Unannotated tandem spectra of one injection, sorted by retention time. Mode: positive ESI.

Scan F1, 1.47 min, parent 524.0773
│ mass │ Intensity │
│ 129.102 │ 36 │
│ 136.065 │ 100 │
│ 220.030 │ 23 │
│ 398.075 │ 36 │
│ 498.485 │ 27 │
│ 508.012 │ 26 │
│ 518.062 │ 25 │
│ 521.243 │ 28 │
│ 521.777 │ 28 │
│ 524.081 │ 30 │

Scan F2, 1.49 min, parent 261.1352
│ mass │ Intensity │
│ 120.084 │ 6 │
│ 132.105 │ 18 │
│ 139.018 │ 6 │
│ 179.978 │ 7 │
│ 207.012 │ 5 │
│ 210.123 │ 5 │
│ 211.163 │ 5 │
│ 216.041 │ 5 │
│ 244.123 │ 6 │
│ 261.135 │ 100 │

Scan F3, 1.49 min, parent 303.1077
│ mass │ Intensity │
│ 120.071 │ 13 │
│ 129.104 │ 18 │
│ 136.063 │ 33 │
│ 137.062 │ 14 │
│ 147.031 │ 11 │
│ 208.972 │ 14 │
│ 244.043 │ 15 │
│ 271.187 │ 23 │
│ 301.199 │ 11 │
│ 303.104 │ 100 │

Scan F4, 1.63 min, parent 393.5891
│ mass │ Intensity │
│ 86.096 │ 10 │
│ 120.082 │ 5 │
│ 136.063 │ 100 │
│ 137.068 │ 10 │
│ 149.110 │ 10 │
│ 172.088 │ 8 │
│ 243.092 │ 11 │
│ 341.134 │ 14 │
│ 348.073 │ 41 │
│ 359.139 │ 9 │

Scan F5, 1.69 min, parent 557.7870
│ mass │ Intensity │
│ 84.082 │ 27 │
│ 106.051 │ 23 │
│ 129.104 │ 100 │
│ 136.066 │ 37 │
│ 187.106 │ 44 │
│ 430.042 │ 27 │
│ 554.564 │ 28 │
│ 555.313 │ 58 │
│ 556.039 │ 22 │
│ 557.779 │ 24 │

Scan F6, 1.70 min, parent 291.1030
│ mass │ Intensity │
│ 114.061 │ 7 │
│ 146.118 │ 9 │
│ 156.051 │ 23 │
│ 184.047 │ 15 │
│ 188.076 │ 14 │
│ 200.037 │ 14 │
│ 266.151 │ 11 │
│ 273.097 │ 10 │
│ 289.131 │ 9 │
│ 291.105 │ 100 │

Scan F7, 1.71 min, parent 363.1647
│ mass │ Intensity │
│ 84.082 │ 39 │
│ 86.099 │ 43 │
│ 120.081 │ 61 │
│ 129.104 │ 30 │
│ 166.086 │ 32 │
│ 217.140 │ 48 │
│ 245.129 │ 41 │
│ 339.180 │ 29 │
│ 355.204 │ 35 │
│ 363.162 │ 100 │

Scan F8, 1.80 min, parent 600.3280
│ mass │ Intensity │
│ 86.095 │ 33 │
│ 129.104 │ 45 │
│ 173.129 │ 23 │
│ 227.105 │ 32 │
│ 482.313 │ 38 │
│ 500.285 │ 100 │
│ 500.794 │ 29 │
│ 598.316 │ 25 │
│ 598.648 │ 30 │
│ 600.328 │ 73 │

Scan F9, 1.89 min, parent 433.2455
│ mass │ Intensity │
│ 86.098 │ 19 │
│ 120.081 │ 28 │
│ 130.050 │ 22 │
│ 141.106 │ 16 │
│ 147.073 │ 28 │
│ 316.168 │ 16 │
│ 362.219 │ 29 │
│ 387.231 │ 15 │
│ 431.279 │ 22 │
│ 433.251 │ 100 │

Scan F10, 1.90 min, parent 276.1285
│ mass │ Intensity │
│ 105.000 │ 24 │
│ 111.085 │ 16 │
│ 152.068 │ 21 │
│ 154.128 │ 28 │
│ 188.149 │ 17 │
│ 198.142 │ 16 │
│ 212.124 │ 21 │
│ 234.087 │ 16 │
│ 254.096 │ 16 │
│ 276.132 │ 100 │

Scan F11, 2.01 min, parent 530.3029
│ mass │ Intensity │
│ 108.047 │ 59 │
│ 141.105 │ 73 │
│ 156.012 │ 85 │
│ 171.118 │ 100 │
│ 197.169 │ 60 │
│ 285.159 │ 82 │
│ 287.022 │ 77 │
│ 527.294 │ 81 │
│ 528.338 │ 51 │
│ 530.309 │ 74 │

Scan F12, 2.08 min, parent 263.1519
│ mass │ Intensity │
│ 91.053 │ 6 │
│ 100.072 │ 7 │
│ 113.061 │ 100 │
│ 114.067 │ 11 │
│ 123.047 │ 15 │
│ 140.072 │ 6 │
│ 165.050 │ 10 │
│ 176.108 │ 26 │
│ 202.046 │ 11 │
│ 218.124 │ 14 │

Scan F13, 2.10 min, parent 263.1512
│ mass │ Intensity │
│ 113.061 │ 100 │
│ 114.063 │ 7 │
│ 119.049 │ 7 │
│ 123.047 │ 15 │
│ 176.109 │ 8 │
│ 181.085 │ 7 │
│ 199.058 │ 8 │
│ 218.127 │ 9 │
│ 233.083 │ 6 │
│ 263.151 │ 6 │

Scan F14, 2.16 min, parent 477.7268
│ mass │ Intensity │
│ 104.054 │ 37 │
│ 120.080 │ 51 │
│ 129.106 │ 100 │
│ 146.067 │ 47 │
│ 174.061 │ 69 │
│ 231.114 │ 27 │
│ 275.173 │ 53 │
│ 303.101 │ 66 │
│ 406.205 │ 21 │
│ 450.174 │ 34 │

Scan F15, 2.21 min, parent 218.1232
│ mass │ Intensity │
│ 95.073 │ 8 │
│ 114.131 │ 16 │
│ 126.132 │ 6 │
│ 144.994 │ 6 │
│ 155.090 │ 5 │
│ 159.207 │ 7 │
│ 172.121 │ 17 │
│ 177.014 │ 8 │
│ 201.100 │ 27 │
│ 218.121 │ 100 │

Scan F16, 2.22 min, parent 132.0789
│ mass │ Intensity │
│ 86.072 │ 13 │
│ 88.074 │ 10 │
│ 90.050 │ 9 │
│ 112.026 │ 13 │
│ 122.018 │ 6 │
│ 130.074 │ 11 │
│ 132.076 │ 100 │

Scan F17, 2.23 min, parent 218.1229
│ mass │ Intensity │
│ 114.117 │ 8 │
│ 129.075 │ 11 │
│ 135.910 │ 7 │
│ 141.109 │ 6 │
│ 145.111 │ 7 │
│ 170.165 │ 8 │
│ 172.121 │ 11 │
│ 195.047 │ 10 │
│ 202.115 │ 7 │
│ 218.122 │ 100 │

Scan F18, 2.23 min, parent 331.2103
│ mass │ Intensity │
│ 125.100 │ 4 │
│ 127.117 │ 5 │
│ 149.061 │ 13 │
│ 151.050 │ 6 │
│ 185.072 │ 5 │
│ 198.037 │ 4 │
│ 239.153 │ 4 │
│ 329.171 │ 9 │
│ 329.195 │ 13 │
│ 331.211 │ 100 │

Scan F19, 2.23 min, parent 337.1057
│ mass │ Intensity │
│ 131.071 │ 11 │
│ 167.026 │ 11 │
│ 167.101 │ 12 │
│ 254.109 │ 11 │
│ 271.174 │ 11 │
│ 279.037 │ 12 │
│ 289.155 │ 13 │
│ 308.089 │ 14 │
│ 314.104 │ 11 │
│ 337.106 │ 100 │

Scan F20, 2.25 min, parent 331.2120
│ mass │ Intensity │
│ 113.060 │ 11 │
│ 149.059 │ 56 │
│ 150.049 │ 12 │
│ 159.092 │ 16 │
│ 202.104 │ 12 │
│ 230.052 │ 12 │
│ 286.011 │ 14 │
│ 286.229 │ 12 │
│ 329.191 │ 34 │
│ 331.211 │ 100 │

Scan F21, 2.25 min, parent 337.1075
│ mass │ Intensity │
│ 154.068 │ 6 │
│ 163.114 │ 7 │
│ 168.067 │ 9 │
│ 256.105 │ 7 │
│ 281.006 │ 8 │
│ 294.113 │ 9 │
│ 310.073 │ 8 │
│ 313.117 │ 7 │
│ 335.156 │ 7 │
│ 337.107 │ 100 │

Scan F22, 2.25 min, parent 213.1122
│ mass │ Intensity │
│ 113.060 │ 15 │
│ 125.987 │ 12 │
│ 157.092 │ 13 │
│ 168.102 │ 10 │
│ 171.046 │ 10 │
│ 174.096 │ 13 │
│ 183.159 │ 15 │
│ 190.090 │ 11 │
│ 206.024 │ 11 │
│ 213.111 │ 100 │

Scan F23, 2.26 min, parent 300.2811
│ mass │ Intensity │
│ 102.068 │ 4 │
│ 140.144 │ 8 │
│ 177.065 │ 4 │
│ 217.958 │ 4 │
│ 235.173 │ 5 │
│ 237.103 │ 3 │
│ 269.082 │ 3 │
│ 297.099 │ 4 │
│ 298.207 │ 4 │
│ 300.282 │ 100 │

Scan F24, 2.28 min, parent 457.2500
│ mass │ Intensity │
│ 86.097 │ 40 │
│ 134.047 │ 52 │
│ 156.104 │ 16 │
│ 201.125 │ 100 │
│ 229.120 │ 54 │
│ 329.148 │ 14 │
│ 334.188 │ 48 │
│ 342.202 │ 30 │
│ 344.179 │ 31 │
│ 345.190 │ 17 │

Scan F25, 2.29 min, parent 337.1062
│ mass │ Intensity │
│ 172.117 │ 11 │
│ 230.113 │ 10 │
│ 245.174 │ 11 │
│ 263.081 │ 12 │
│ 268.105 │ 10 │
│ 311.111 │ 11 │
│ 319.684 │ 13 │
│ 335.135 │ 16 │
│ 335.221 │ 14 │
│ 337.105 │ 100 │

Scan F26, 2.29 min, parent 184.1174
│ mass │ Intensity │
│ 85.067 │ 4 │
│ 97.966 │ 6 │
│ 124.032 │ 5 │
│ 141.955 │ 9 │
│ 142.102 │ 5 │
│ 156.139 │ 100 │
│ 157.143 │ 20 │
│ 159.972 │ 17 │
│ 161.101 │ 8 │
│ 163.115 │ 6 │

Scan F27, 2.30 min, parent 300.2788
│ mass │ Intensity │
│ 140.144 │ 100 │
│ 151.052 │ 15 │
│ 175.049 │ 25 │
│ 183.159 │ 15 │
│ 208.074 │ 25 │
│ 231.985 │ 15 │
│ 238.126 │ 14 │
│ 257.246 │ 14 │
│ 265.147 │ 13 │
│ 284.150 │ 17 │

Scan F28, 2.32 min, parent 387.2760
│ mass │ Intensity │
│ 138.026 │ 5 │
│ 150.058 │ 6 │
│ 205.133 │ 100 │
│ 206.135 │ 17 │
│ 218.108 │ 6 │
│ 223.148 │ 9 │
│ 252.109 │ 6 │
│ 259.079 │ 7 │
│ 299.183 │ 6 │
│ 371.169 │ 8 │

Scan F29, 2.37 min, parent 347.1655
│ mass │ Intensity │
│ 130.051 │ 8 │
│ 136.064 │ 8 │
│ 154.125 │ 7 │
│ 212.110 │ 21 │
│ 220.009 │ 6 │
│ 244.087 │ 11 │
│ 244.141 │ 22 │
│ 245.159 │ 8 │
│ 298.115 │ 7 │
│ 347.165 │ 100 │

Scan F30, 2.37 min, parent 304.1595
│ mass │ Intensity │
│ 97.011 │ 20 │
│ 126.140 │ 12 │
│ 152.917 │ 16 │
│ 212.116 │ 14 │
│ 234.094 │ 17 │
│ 241.139 │ 15 │
│ 244.141 │ 13 │
│ 246.116 │ 17 │
│ 269.133 │ 18 │
│ 304.162 │ 100 │

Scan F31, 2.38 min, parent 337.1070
│ mass │ Intensity │
│ 93.073 │ 10 │
│ 102.065 │ 8 │
│ 203.994 │ 10 │
│ 220.964 │ 8 │
│ 240.093 │ 8 │
│ 247.177 │ 8 │
│ 271.152 │ 8 │
│ 273.273 │ 11 │
│ 335.122 │ 10 │
│ 337.104 │ 100 │

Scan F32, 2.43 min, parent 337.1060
│ mass │ Intensity │
│ 123.058 │ 13 │
│ 124.056 │ 9 │
│ 131.003 │ 11 │
│ 146.120 │ 17 │
│ 290.268 │ 9 │
│ 306.086 │ 9 │
│ 306.173 │ 10 │
│ 335.145 │ 12 │
│ 335.340 │ 10 │
│ 337.107 │ 100 │

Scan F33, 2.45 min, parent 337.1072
│ mass │ Intensity │
│ 87.048 │ 14 │
│ 91.055 │ 11 │
│ 133.070 │ 12 │
│ 175.152 │ 11 │
│ 245.049 │ 12 │
│ 271.049 │ 12 │
│ 310.969 │ 11 │
│ 335.151 │ 11 │
│ 335.226 │ 12 │
│ 337.104 │ 100 │

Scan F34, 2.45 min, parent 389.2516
│ mass │ Intensity │
│ 139.062 │ 8 │
│ 189.078 │ 7 │
│ 210.188 │ 9 │
│ 268.171 │ 15 │
│ 287.098 │ 8 │
│ 358.130 │ 9 │
│ 358.290 │ 9 │
│ 387.243 │ 11 │
│ 387.653 │ 7 │
│ 389.252 │ 100 │

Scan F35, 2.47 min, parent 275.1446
│ mass │ Intensity │
│ 95.087 │ 11 │
│ 131.069 │ 12 │
│ 148.062 │ 14 │
│ 172.119 │ 31 │
│ 172.133 │ 37 │
│ 173.125 │ 12 │
│ 175.100 │ 12 │
│ 182.026 │ 12 │
│ 213.960 │ 11 │
│ 275.145 │ 100 │

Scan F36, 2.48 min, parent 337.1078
│ mass │ Intensity │
│ 103.056 │ 7 │
│ 175.154 │ 9 │
│ 200.997 │ 11 │
│ 211.137 │ 7 │
│ 244.032 │ 7 │
│ 247.936 │ 9 │
│ 305.076 │ 8 │
│ 335.191 │ 9 │
│ 335.220 │ 17 │
│ 337.103 │ 100 │

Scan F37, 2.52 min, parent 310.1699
│ mass │ Intensity │
│ 108.859 │ 7 │
│ 120.012 │ 12 │
│ 128.989 │ 9 │
│ 138.023 │ 95 │
│ 139.025 │ 18 │
│ 198.042 │ 49 │
│ 199.049 │ 10 │
│ 239.046 │ 8 │
│ 271.055 │ 8 │
│ 310.169 │ 100 │

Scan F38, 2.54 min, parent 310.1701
│ mass │ Intensity │
│ 138.025 │ 100 │
│ 138.103 │ 17 │
│ 161.020 │ 18 │
│ 189.162 │ 18 │
│ 198.047 │ 35 │
│ 199.049 │ 17 │
│ 237.030 │ 18 │
│ 255.038 │ 21 │
│ 278.054 │ 16 │
│ 310.170 │ 84 │

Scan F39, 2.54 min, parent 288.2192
│ mass │ Intensity │
│ 83.080 │ 10 │
│ 113.062 │ 14 │
│ 129.052 │ 11 │
│ 136.064 │ 10 │
│ 174.047 │ 10 │
│ 176.099 │ 35 │
│ 223.126 │ 11 │
│ 241.000 │ 12 │
│ 255.985 │ 11 │
│ 288.218 │ 100 │

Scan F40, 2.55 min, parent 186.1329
│ mass │ Intensity │
│ 75.024 │ 11 │
│ 118.964 │ 15 │
│ 121.072 │ 19 │
│ 125.098 │ 36 │
│ 127.096 │ 23 │
│ 161.066 │ 18 │
│ 162.012 │ 35 │
│ 163.114 │ 100 │
│ 181.129 │ 41 │
│ 186.136 │ 67 │

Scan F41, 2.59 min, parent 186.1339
│ mass │ Intensity │
│ 125.061 │ 11 │
│ 127.094 │ 16 │
│ 131.978 │ 12 │
│ 143.994 │ 10 │
│ 163.118 │ 100 │
│ 164.122 │ 19 │
│ 171.048 │ 17 │
│ 174.088 │ 11 │
│ 181.123 │ 25 │
│ 186.134 │ 21 │

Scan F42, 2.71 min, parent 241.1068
│ mass │ Intensity │
│ 127.981 │ 13 │
│ 177.126 │ 11 │
│ 201.077 │ 10 │
│ 206.995 │ 12 │
│ 208.138 │ 10 │
│ 215.065 │ 19 │
│ 219.098 │ 14 │
│ 225.152 │ 14 │
│ 230.230 │ 15 │
│ 241.110 │ 100 │

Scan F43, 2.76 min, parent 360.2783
│ mass │ Intensity │
│ 163.152 │ 12 │
│ 164.118 │ 14 │
│ 171.900 │ 14 │
│ 206.019 │ 13 │
│ 214.894 │ 15 │
│ 231.106 │ 14 │
│ 237.102 │ 15 │
│ 294.210 │ 13 │
│ 344.989 │ 24 │
│ 360.278 │ 100 │

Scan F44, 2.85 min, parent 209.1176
│ mass │ Intensity │
│ 105.033 │ 10 │
│ 113.987 │ 11 │
│ 120.090 │ 11 │
│ 125.989 │ 11 │
│ 150.144 │ 12 │
│ 150.984 │ 12 │
│ 170.018 │ 15 │
│ 196.083 │ 11 │
│ 204.870 │ 17 │
│ 209.117 │ 100 │

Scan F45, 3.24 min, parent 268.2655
│ mass │ Intensity │
│ 86.049 │ 9 │
│ 119.087 │ 10 │
│ 180.107 │ 14 │
│ 207.089 │ 16 │
│ 221.039 │ 10 │
│ 221.199 │ 15 │
│ 246.984 │ 9 │
│ 249.202 │ 12 │
│ 252.925 │ 11 │
│ 268.266 │ 100 │

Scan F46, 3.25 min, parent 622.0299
│ mass │ Intensity │
│ 133.042 │ 4 │
│ 164.959 │ 4 │
│ 245.939 │ 5 │
│ 246.917 │ 5 │
│ 247.939 │ 4 │
│ 274.940 │ 5 │
│ 331.959 │ 7 │
│ 415.967 │ 4 │
│ 540.003 │ 9 │
│ 622.030 │ 100 │

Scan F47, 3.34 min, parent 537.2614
│ mass │ Intensity │
│ 119.086 │ 100 │
│ 120.090 │ 7 │
│ 123.057 │ 94 │
│ 124.060 │ 6 │
│ 133.064 │ 4 │
│ 135.082 │ 35 │
│ 281.142 │ 18 │
│ 415.213 │ 88 │
│ 416.213 │ 22 │
│ 537.269 │ 6 │

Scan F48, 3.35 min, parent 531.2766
│ mass │ Intensity │
│ 118.088 │ 5 │
│ 119.087 │ 100 │
│ 120.090 │ 16 │
│ 133.066 │ 17 │
│ 135.082 │ 5 │
│ 263.130 │ 12 │
│ 307.119 │ 3 │
│ 397.205 │ 9 │
│ 411.183 │ 4 │
│ 531.278 │ 26 │

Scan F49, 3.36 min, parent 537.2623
│ mass │ Intensity │
│ 119.087 │ 86 │
│ 120.088 │ 14 │
│ 123.057 │ 100 │
│ 124.060 │ 5 │
│ 129.058 │ 5 │
│ 135.081 │ 30 │
│ 281.140 │ 19 │
│ 415.212 │ 88 │
│ 416.223 │ 15 │
│ 537.267 │ 5 │

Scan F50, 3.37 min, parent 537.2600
│ mass │ Intensity │
│ 119.086 │ 77 │
│ 123.056 │ 100 │
│ 124.061 │ 5 │
│ 129.056 │ 4 │
│ 135.082 │ 16 │
│ 184.078 │ 4 │
│ 281.143 │ 8 │
│ 415.214 │ 52 │
│ 416.217 │ 8 │
│ 417.216 │ 6 │

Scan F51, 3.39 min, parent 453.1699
│ mass │ Intensity │
│ 207.005 │ 4 │
│ 215.108 │ 4 │
│ 234.992 │ 4 │
│ 295.174 │ 4 │
│ 298.993 │ 5 │
│ 328.288 │ 4 │
│ 388.202 │ 5 │
│ 450.472 │ 5 │
│ 451.314 │ 4 │
│ 453.168 │ 100 │

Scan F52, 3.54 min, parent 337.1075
│ mass │ Intensity │
│ 115.052 │ 11 │
│ 126.017 │ 10 │
│ 133.098 │ 10 │
│ 163.992 │ 8 │
│ 238.950 │ 8 │
│ 267.034 │ 10 │
│ 301.059 │ 10 │
│ 317.176 │ 8 │
│ 335.218 │ 12 │
│ 337.108 │ 100 │

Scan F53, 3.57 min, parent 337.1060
│ mass │ Intensity │
│ 125.001 │ 5 │
│ 126.020 │ 4 │
│ 145.101 │ 5 │
│ 221.035 │ 5 │
│ 227.032 │ 4 │
│ 270.033 │ 4 │
│ 279.987 │ 6 │
│ 309.026 │ 4 │
│ 317.659 │ 4 │
│ 337.107 │ 100 │

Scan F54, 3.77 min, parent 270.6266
│ mass │ Intensity │
│ 118.927 │ 25 │
│ 136.932 │ 100 │
│ 146.883 │ 22 │
│ 154.937 │ 34 │
│ 172.954 │ 47 │
│ 197.076 │ 25 │
│ 206.793 │ 27 │
│ 210.971 │ 34 │
│ 241.147 │ 33 │
│ 246.997 │ 44 │

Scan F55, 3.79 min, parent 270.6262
│ mass │ Intensity │
│ 136.930 │ 100 │
│ 137.039 │ 32 │
│ 154.938 │ 57 │
│ 172.954 │ 65 │
│ 190.964 │ 33 │
│ 192.955 │ 40 │
│ 228.986 │ 47 │
│ 229.084 │ 32 │
│ 240.145 │ 30 │
│ 241.151 │ 47 │

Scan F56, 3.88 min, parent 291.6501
│ mass │ Intensity │
│ 104.109 │ 68 │
│ 115.153 │ 33 │
│ 131.004 │ 46 │
│ 139.032 │ 38 │
│ 164.013 │ 36 │
│ 184.076 │ 100 │
│ 222.984 │ 39 │
│ 240.108 │ 44 │
│ 244.043 │ 39 │
│ 262.115 │ 59 │

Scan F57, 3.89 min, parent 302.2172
│ mass │ Intensity │
│ 88.043 │ 18 │
│ 101.125 │ 9 │
│ 104.105 │ 11 │
│ 133.942 │ 9 │
│ 198.227 │ 13 │
│ 213.172 │ 19 │
│ 256.212 │ 10 │
│ 285.191 │ 12 │
│ 285.218 │ 9 │
│ 302.219 │ 100 │

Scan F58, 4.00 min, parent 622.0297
│ mass │ Intensity │
│ 245.938 │ 8 │
│ 287.946 │ 12 │
│ 361.272 │ 11 │
│ 475.995 │ 9 │
│ 477.993 │ 7 │
│ 492.900 │ 5 │
│ 535.188 │ 6 │
│ 540.690 │ 6 │
│ 619.465 │ 6 │
│ 622.031 │ 100 │

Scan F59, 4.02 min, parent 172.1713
│ mass │ Intensity │
│ 83.084 │ 23 │
│ 103.021 │ 28 │
│ 122.020 │ 23 │
│ 131.933 │ 36 │
│ 149.943 │ 33 │
│ 150.016 │ 75 │
│ 154.159 │ 28 │
│ 162.093 │ 34 │
│ 168.928 │ 29 │
│ 172.172 │ 100 │

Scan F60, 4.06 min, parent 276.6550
│ mass │ Intensity │
│ 107.066 │ 55 │
│ 109.104 │ 100 │
│ 149.012 │ 62 │
│ 158.112 │ 58 │
│ 167.039 │ 85 │
│ 205.104 │ 58 │
│ 265.998 │ 53 │
│ 268.153 │ 57 │
│ 269.992 │ 94 │
│ 271.989 │ 83 │

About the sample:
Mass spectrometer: maXis
Run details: run type: pooled QC
Title: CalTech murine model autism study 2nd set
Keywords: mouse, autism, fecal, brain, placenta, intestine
